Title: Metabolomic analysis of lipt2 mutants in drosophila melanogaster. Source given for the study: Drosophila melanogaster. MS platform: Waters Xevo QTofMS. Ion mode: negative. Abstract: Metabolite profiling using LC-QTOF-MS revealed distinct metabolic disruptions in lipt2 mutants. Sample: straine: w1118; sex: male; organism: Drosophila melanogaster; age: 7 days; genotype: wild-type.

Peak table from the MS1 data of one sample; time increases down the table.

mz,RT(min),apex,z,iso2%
78.960,3.33,2.7e2,-,-
171.235,3.33,2.3e2,-,-
515.036,3.33,2.0e2,1,-
380.977,3.33,1.2e2,1,-
134.895,3.33,6.6e1,1,-
724.999,3.35,5.6e1,-,-
431.034,3.35,4.5e1,-,-
268.985,3.35,4.5e1,-,-
206.983,3.35,3.3e1,-,-
244.943,3.37,8.2e1,-,-
244.940,3.39,5.2e1,-,-
70.948,3.46,9.7e1,-,-
72.945,3.46,8.4e1,-,-
200.097,3.47,5.8e1,-,-
217.003,3.47,4.7e1,-,-
108.903,3.49,4.6e1,-,-
202.095,3.49,4.5e1,-,-
217.047,3.50,4.3e1,-,-
193.035,3.51,2.6e2,1,-
103.005,3.51,6.7e1,-,-
187.040,3.56,1.5e2,-,-
89.024,3.57,9.9e2,1,-
96.971,3.63,3.4e1,-,-
126.999,3.68,3.3e1,-,-
179.056,3.70,1.0e2,-,-
267.074,3.71,1.5e2,-,-
118.923,3.86,3.2e1,-,-
229.010,3.89,4.9e1,-,-
174.099,4.00,3.4e2,-,-
164.073,4.01,5.2e1,1,-
173.100,4.01,3.2e1,-,-
164.072,4.02,6.0e1,-,-
217.048,4.05,4.9e1,-,-
134.896,4.06,3.6e1,-,-
217.003,4.16,6.1e1,-,-
108.903,4.17,3.7e1,-,-
132.948,4.19,3.4e1,-,-
128.035,4.20,1.6e2,-,-
70.948,4.22,6.4e1,-,-
142.976,4.24,6.9e1,-,-
72.945,4.26,5.9e1,-,-
217.003,4.33,6.6e1,-,-
200.099,4.33,3.8e1,-,-
132.949,4.36,3.3e1,-,-
142.976,4.45,7.4e1,-,-
158.990,4.48,3.9e1,-,-
217.004,4.50,7.3e1,-,-
142.975,4.52,8.2e1,-,-
127.002,4.54,5.8e1,-,-
72.944,4.71,3.4e1,-,-
87.009,4.86,2.4e2,-,-
147.065,5.13,1.4e3,1,-
142.976,5.31,7.9e1,-,-
148.067,5.32,3.2e1,-,-
217.002,5.33,6.3e1,-,-
323.027,5.35,1.6e2,-,-
312.098,5.39,6.8e1,-,-
302.065,5.40,2.0e2,1,38
326.109,5.40,2.0e2,-,-
266.089,5.40,1.2e2,1,-
134.046,5.40,5.9e1,-,-
312.094,5.41,6.5e1,-,-
217.005,5.50,7.3e1,-,-
158.989,5.52,3.7e1,-,-
108.903,5.59,3.4e1,-,-
132.946,5.68,3.9e1,-,-
203.082,5.76,4.4e1,1,-
99.009,5.78,6.9e1,-,-
117.019,5.80,2.1e3,1,-
73.030,5.81,2.6e2,-,-
119.030,5.81,4.0e1,-,-
362.050,5.89,9.4e1,-,-
347.037,5.97,1.1e2,-,-
217.003,5.97,7.1e1,-,-
158.991,6.06,3.2e1,-,-
127.001,6.12,5.7e1,-,-
132.947,6.13,3.3e1,-,-
217.002,6.19,7.1e1,-,-
217.005,6.25,6.6e1,-,-
217.001,6.30,5.8e1,-,-
112.040,6.33,6.3e1,-,-
662.098,6.34,2.8e2,1,-
698.075,6.34,5.9e1,-,-
540.047,6.36,1.0e2,-,-
736.032,6.36,4.2e1,-,-
576.036,6.36,3.3e1,-,-
158.988,6.46,3.6e1,-,-
217.004,6.47,6.2e1,-,-
158.994,6.51,3.9e1,-,-
195.810,6.52,4.3e1,-,-
197.806,6.54,5.2e1,-,-
133.012,6.55,2.7e3,1,2
115.003,6.55,4.6e2,-,-
133.217,6.55,8.3e1,-,-
71.015,6.55,3.4e1,-,-
197.809,6.57,6.7e1,-,-
356.134,6.58,3.2e1,-,-
192.066,6.62,1.3e2,-,-
194.080,6.62,1.0e2,-,-
230.053,6.64,6.6e1,-,-
195.812,6.65,3.9e1,-,-
217.001,6.66,6.0e1,-,-
147.029,6.73,1.0e3,1,-
129.019,6.73,3.7e2,1,2
142.975,6.79,8.5e1,-,-
158.989,6.80,3.8e1,-,-
197.810,6.85,4.2e1,-,-
346.054,6.94,2.3e3,1,3
693.117,6.94,4.0e2,1,-
444.034,6.94,1.2e2,-,-
731.072,6.95,1.2e2,1,-
419.991,6.95,6.0e1,1,49
346.389,6.95,3.6e1,-,-
428.056,6.95,3.5e1,-,-
419.985,6.97,6.2e1,-,-
184.059,7.09,6.0e1,-,-
174.040,7.16,6.1e2,1,-
175.042,7.16,6.5e1,-,-
114.017,7.16,3.3e1,-,-
114.020,7.17,3.3e1,-,-
217.005,7.20,6.1e1,-,-
132.947,7.25,3.4e1,-,-
217.002,7.31,6.0e1,-,-
158.987,7.32,3.5e1,-,-
145.013,7.38,4.7e2,1,-
101.024,7.39,2.2e2,-,-
112.985,7.41,3.2e1,-,-
127.001,7.42,7.4e1,-,-
158.992,7.44,3.8e1,-,-
254.080,7.45,1.1e2,-,-
218.103,7.46,5.8e2,-,-
256.080,7.46,3.6e1,-,-
70.948,7.50,4.6e1,-,-
115.003,7.51,5.5e2,1,-
71.015,7.51,5.1e1,1,-
72.944,7.52,3.6e1,-,-
132.946,7.78,3.2e1,-,-
191.092,7.79,5.6e1,-,-
197.809,7.81,3.5e1,-,-
217.002,7.83,5.4e1,-,-
338.989,7.83,4.7e1,-,-
96.961,7.84,1.8e2,-,-
131.035,7.84,4.2e1,-,-
87.046,7.86,4.7e1,-,-
688.054,7.87,1.4e2,-,-
158.989,7.94,4.0e1,-,-
191.091,7.95,5.3e1,-,-
126.999,7.98,6.1e1,-,-
227.033,8.04,4.4e1,-,-
195.812,8.12,5.4e1,-,-
158.989,8.12,3.9e1,-,-
191.019,8.13,1.1e2,-,-
190.050,8.13,5.2e1,-,-
313.101,8.13,3.6e1,-,-
197.810,8.16,6.4e1,-,-
128.960,8.21,3.5e1,-,-
129.019,8.22,7.1e1,-,-
217.002,8.22,5.2e1,-,-
565.046,8.25,1.9e2,1,-
603.000,8.25,5.9e1,-,-
606.075,8.35,2.6e2,1,-
644.028,8.37,6.0e1,-,-
132.945,8.48,3.1e1,-,-
169.050,8.51,1.0e2,-,-
127.002,8.51,7.3e1,-,-
127.001,8.58,7.6e1,-,-
191.089,8.68,4.1e1,-,-
217.008,8.72,5.7e1,-,-
191.093,8.72,4.2e1,-,-
158.990,8.74,3.8e1,-,-
173.010,8.76,3.4e1,-,-
217.002,8.78,5.3e1,-,-
158.987,8.84,3.5e1,-,-
181.066,8.84,3.4e1,-,-
247.040,8.85,8.6e1,-,-
127.000,8.91,7.8e1,1,-
191.093,8.91,3.4e1,-,-
132.947,9.12,3.6e1,-,-
158.992,9.25,4.1e1,-,-
181.072,9.28,3.2e1,-,-
158.988,9.31,4.0e1,-,-
155.069,9.35,4.8e1,-,-
853.047,9.40,3.6e1,-,-
426.022,9.41,1.0e3,1,-
463.976,9.41,1.5e2,-,-
72.945,9.41,3.8e1,-,-
70.947,9.42,4.5e1,-,-
448.009,9.42,4.3e1,-,-
182.047,9.52,4.5e1,-,-
217.005,9.54,4.0e1,-,-
155.071,9.55,5.0e1,-,-
132.947,9.55,3.3e1,-,-
217.002,9.61,3.9e1,-,-
217.007,9.69,4.6e1,-,-
187.060,9.69,3.2e1,-,-
142.974,9.81,1.2e2,-,-
99.045,9.81,4.3e1,-,-
158.989,9.81,4.1e1,-,-
157.995,9.81,3.3e1,-,-
143.034,9.83,1.3e2,-,-
